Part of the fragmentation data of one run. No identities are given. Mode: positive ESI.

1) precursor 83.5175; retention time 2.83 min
m (5-20%): 60.9584 72.0284. s (20-50%): 55.0550. vs (above 50% of base peak): 56.0502.

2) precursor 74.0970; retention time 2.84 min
w (below 5%): 57.0706 70.7647. m (5-20%): 57.0342. s (20-50%): 56.0502. vs (above 50% of base peak): 74.0969.

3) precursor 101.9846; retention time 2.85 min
m (5-20%): 70.0132. s (20-50%): 88.0236. vs (above 50% of base peak): 56.9655 79.0184.

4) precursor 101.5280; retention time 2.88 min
m (5-20%): 88.0235. s (20-50%): 70.0131. vs (above 50% of base peak): 56.9654 79.0183.

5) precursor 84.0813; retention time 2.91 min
w (below 5%): 55.0550 60.9583 67.0548. vs (above 50% of base peak): 56.0502 84.0812.

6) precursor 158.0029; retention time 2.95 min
w (below 5%): 56.9654 120.0237 130.0080 158.0029. m (5-20%): 148.0183. s (20-50%): 78.9975. vs (above 50% of base peak): 97.0079 106.9922 125.0026.

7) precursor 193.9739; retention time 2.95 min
m (5-20%): 107.0494. s (20-50%): 58.0659. vs (above 50% of base peak): 135.0441.

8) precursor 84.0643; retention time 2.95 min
w (below 5%): 55.0550 60.9583 67.0548. vs (above 50% of base peak): 56.0502.

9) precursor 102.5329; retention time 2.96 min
m (5-20%): 70.0132. s (20-50%): 79.0184 88.0236. vs (above 50% of base peak): 56.9655.

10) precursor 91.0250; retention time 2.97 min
w (below 5%): 85.8633 88.0235. m (5-20%): 79.0185. vs (above 50% of base peak): 56.9655.

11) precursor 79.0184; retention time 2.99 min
w (below 5%): 62.0192 74.9752. m (5-20%): 61.0114 67.5105 71.2715 76.5159. s (20-50%): 63.9984. vs (above 50% of base peak): 56.9655 79.0218.

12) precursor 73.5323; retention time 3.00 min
w (below 5%): 55.0548 60.4749 61.7909. m (5-20%): 56.0582 57.0706 71.0296. s (20-50%): 57.0341. vs (above 50% of base peak): 56.0502.

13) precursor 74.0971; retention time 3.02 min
w (below 5%): 57.0707 70.4280. m (5-20%): 57.0342. s (20-50%): 56.0502. vs (above 50% of base peak): 74.0970.

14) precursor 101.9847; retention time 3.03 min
m (5-20%): 70.0131. s (20-50%): 88.0235. vs (above 50% of base peak): 56.9655 79.0184.

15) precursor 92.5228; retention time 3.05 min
m (5-20%): 53.0395 59.9617 81.0148. vs (above 50% of base peak): 60.9584.

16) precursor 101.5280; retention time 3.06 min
m (5-20%): 88.0235. s (20-50%): 70.0131. vs (above 50% of base peak): 56.9655 79.0183.

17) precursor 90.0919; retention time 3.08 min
w (below 5%): 88.0236. m (5-20%): 79.0184 90.0918. s (20-50%): 72.0814. vs (above 50% of base peak): 56.9655.

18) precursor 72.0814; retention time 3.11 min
w (below 5%): 53.0393 55.0186 56.0502. m (5-20%): 57.0580. s (20-50%): 55.0549. vs (above 50% of base peak): 72.0813.

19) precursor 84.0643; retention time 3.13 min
w (below 5%): 60.9583. m (5-20%): 67.0549. vs (above 50% of base peak): 56.0502.

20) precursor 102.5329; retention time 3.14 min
m (5-20%): 70.0132 88.0236. s (20-50%): 79.0184. vs (above 50% of base peak): 56.9655.

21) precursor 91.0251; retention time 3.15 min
w (below 5%): 58.5053 76.5157 76.7072. m (5-20%): 67.5106 71.0565 79.0184. vs (above 50% of base peak): 56.9655.

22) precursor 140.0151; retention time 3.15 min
w (below 5%): 57.9355. m (5-20%): 80.9455 114.0893. s (20-50%): 56.9655 116.9659. vs (above 50% of base peak): 74.0970.

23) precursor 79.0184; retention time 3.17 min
w (below 5%): 71.6080. m (5-20%): 58.5054 61.0113 67.5106 71.2701 71.2733 76.5156. s (20-50%): 63.9984. vs (above 50% of base peak): 56.9655 79.0219.

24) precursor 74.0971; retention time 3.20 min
w (below 5%): 57.0706. m (5-20%): 57.0342. s (20-50%): 56.0502. vs (above 50% of base peak): 74.0970.

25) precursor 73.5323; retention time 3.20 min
w (below 5%): 52.7096 55.0550 57.0610 61.0186 71.0296. s (20-50%): 57.0343. vs (above 50% of base peak): 56.0502.

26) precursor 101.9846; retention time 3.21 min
m (5-20%): 70.0131. s (20-50%): 79.0184 88.0236. vs (above 50% of base peak): 56.9655.

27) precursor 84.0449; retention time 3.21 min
w (below 5%): 60.9584. s (20-50%): 56.0502. vs (above 50% of base peak): 84.0449.

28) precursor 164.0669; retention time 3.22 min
m (5-20%): 56.9655 81.9455 105.0698 117.9662 123.0403 140.9822. s (20-50%): 82.0142 118.0349. vs (above 50% of base peak): 100.0247 141.0248.

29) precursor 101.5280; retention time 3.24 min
m (5-20%): 88.0235. s (20-50%): 70.0131. vs (above 50% of base peak): 56.9655 79.0183.

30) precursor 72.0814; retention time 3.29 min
w (below 5%): 53.0393 55.0186 56.0502. m (5-20%): 57.0580. s (20-50%): 55.0550. vs (above 50% of base peak): 72.0813.

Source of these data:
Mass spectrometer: Q Exactive Plus
Setting: city: Limerick
State: PA
Method: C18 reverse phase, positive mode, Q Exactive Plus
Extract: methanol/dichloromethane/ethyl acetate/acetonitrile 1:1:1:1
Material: backyard soil
Study: Universtiy of Oklahoma USA soils 2019
Keywords: soil, citizen science
Repository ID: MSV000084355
